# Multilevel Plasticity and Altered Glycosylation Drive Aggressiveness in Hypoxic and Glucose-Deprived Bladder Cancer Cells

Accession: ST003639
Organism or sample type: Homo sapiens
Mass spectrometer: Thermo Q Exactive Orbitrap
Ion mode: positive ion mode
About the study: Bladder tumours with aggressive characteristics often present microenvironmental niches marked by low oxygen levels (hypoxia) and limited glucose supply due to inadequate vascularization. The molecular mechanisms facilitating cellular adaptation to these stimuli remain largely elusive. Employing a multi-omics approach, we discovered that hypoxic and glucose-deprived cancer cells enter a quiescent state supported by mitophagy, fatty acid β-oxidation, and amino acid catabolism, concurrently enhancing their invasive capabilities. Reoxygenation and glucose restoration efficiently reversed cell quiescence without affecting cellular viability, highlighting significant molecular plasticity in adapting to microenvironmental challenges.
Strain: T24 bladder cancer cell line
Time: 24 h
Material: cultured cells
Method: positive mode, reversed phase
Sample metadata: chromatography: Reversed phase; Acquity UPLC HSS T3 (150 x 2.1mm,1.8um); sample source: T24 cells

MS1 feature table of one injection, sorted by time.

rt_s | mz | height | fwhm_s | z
54 | 377.8816 | 1.0e5 | 12 | -
54 | 110.0604 | 9.5e4 | 33 | -
54 | 433.8192 | 9.4e4 | 15 | -
54 | 210.1489 | 8.9e4 | 5 | -
54 | 370.8200 | 8.8e4 | 15 | -
54 | 140.1150 | 8.2e4 | 65 | -
54 | 83.0611 | 7.6e4 | 19 | -
54 | 127.0215 | 7.5e4 | 67 | -
54 | 124.0758 | 7.3e4 | 21 | -
54 | 392.8033 | 6.6e4 | 9 | -
54 | 86.0970 | 6.5e4 | 5 | -
54 | 490.7687 | 6.5e4 | 12 | -
54 | 191.1431 | 6.1e4 | 19 | -
54 | 149.0339 | 5.7e4 | 23 | -
55 | 128.1435 | 2.9e5 | 7 | -
55 | 297.8974 | 2.7e5 | 17 | -
55 | 195.1227 | 2.2e5 | 9 | -
55 | 129.0911 | 2.2e5 | 387 | -
55 | 387.8367 | 1.7e5 | 12 | -
55 | 257.9323 | 1.6e5 | 12 | -
55 | 261.9266 | 1.5e5 | 15 | -
55 | 137.9831 | 1.4e5 | 11 | -
55 | 117.1025 | 1.3e5 | 15 | -
55 | 507.7863 | 1.2e5 | 9 | -
55 | 141.0368 | 1.2e5 | 41 | -
55 | 269.9258 | 9.2e4 | 9 | -
55 | 491.8138 | 7.3e4 | 9 | -
55 | 136.0836 | 7.0e4 | 104 | -
55 | 195.1380 | 6.1e4 | 58 | -
55 | 289.8695 | 6.1e4 | 8 | -
55 | 411.8463 | 5.9e4 | 7 | -
55 | 205.1588 | 5.5e4 | 12 | -
55 | 256.8707 | 5.2e4 | 13 | -
55 | 184.0055 | 4.3e4 | 11 | -
57 | 125.9864 | 2.9e5 | 8 | -
57 | 146.9803 | 2.8e5 | 17 | -
57 | 308.9141 | 2.4e5 | 11 | -
57 | 291.8972 | 2.2e5 | 16 | -
57 | 174.0916 | 2.1e5 | 17 | -
57 | 136.0123 | 2.0e5 | 21 | -
57 | 292.9418 | 1.8e5 | 11 | -
57 | 371.8646 | 1.5e5 | 12 | -
57 | 275.9249 | 1.5e5 | 16 | -
57 | 217.1043 | 9.9e4 | 11 | -
57 | 354.8476 | 8.6e4 | 13 | -
57 | 274.8813 | 8.3e4 | 24 | -
57 | 428.8635 | 8.0e4 | 7 | -
57 | 382.8811 | 8.0e4 | 7 | -
57 | 209.9743 | 7.8e4 | 8 | -
57 | 502.8305 | 7.0e4 | 5 | -
57 | 349.8921 | 7.0e4 | 9 | -
57 | 365.8645 | 6.9e4 | 7 | -
57 | 236.9852 | 6.7e4 | 9 | -
57 | 232.9518 | 6.7e4 | 13 | -
57 | 251.9154 | 6.5e4 | 5 | -
57 | 119.0494 | 6.2e4 | 11 | -
57 | 486.8584 | 5.7e4 | 5 | -
57 | 123.9646 | 5.6e4 | 15 | -
57 | 206.1175 | 5.6e4 | 11 | -
57 | 284.9142 | 5.4e4 | 8 | -
57 | 163.9559 | 4.9e4 | 7 | -
57 | 114.1239 | 4.8e4 | 20 | -
57 | 156.1384 | 4.1e4 | 8 | -
58 | 202.9972 | 2.6e5 | 19 | -
58 | 233.9501 | 2.4e5 | 19 | -
58 | 136.0161 | 1.7e5 | 30 | -
58 | 209.9648 | 1.2e5 | 21 | -
58 | 156.9840 | 9.9e4 | 11 | -
58 | 99.0132 | 9.1e4 | 13 | -
58 | 181.9699 | 9.0e4 | 25 | -
58 | 235.9068 | 7.1e4 | 12 | -
58 | 312.8724 | 6.7e4 | 16 | -
58 | 109.0764 | 6.4e4 | 11 | -
58 | 125.0390 | 6.2e4 | 11 | -
58 | 251.8790 | 5.6e4 | 8 | -
58 | 168.1244 | 4.9e4 | 20 | -
58 | 112.0761 | 4.8e4 | 8 | -
59 | 313.8791 | 9.0e4 | 15 | -
59 | 130.1591 | 8.2e4 | 16 | -
59 | 126.9826 | 7.4e4 | 11 | -
59 | 169.0058 | 6.8e4 | 9 | -
59 | 143.1259 | 6.6e4 | 24 | -
59 | 125.0712 | 5.9e4 | 5 | -
59 | 130.0435 | 5.8e4 | 36 | -
59 | 172.1696 | 5.7e4 | 28 | -
59 | 114.0591 | 4.7e4 | 13 | -
61 | 145.9899 | 1.3e5 | 15 | -
61 | 218.9839 | 7.8e4 | 16 | -
61 | 141.0064 | 7.3e4 | 21 | -
62 | 115.9578 | 1.8e5 | 15 | -
62 | 211.9310 | 1.8e5 | 40 | -
62 | 234.9558 | 1.4e5 | 17 | -
62 | 166.4693 | 1.2e5 | 16 | -
62 | 171.9594 | 1.1e5 | 23 | -
62 | 136.0341 | 8.6e4 | 17 | -
62 | 370.8611 | 6.7e4 | 9 | -
62 | 116.0290 | 6.3e4 | 12 | -
62 | 335.8517 | 5.2e4 | 9 | -
62 | 325.8465 | 5.1e4 | 8 | -
63 | 123.0407 | 3.0e5 | 13 | -
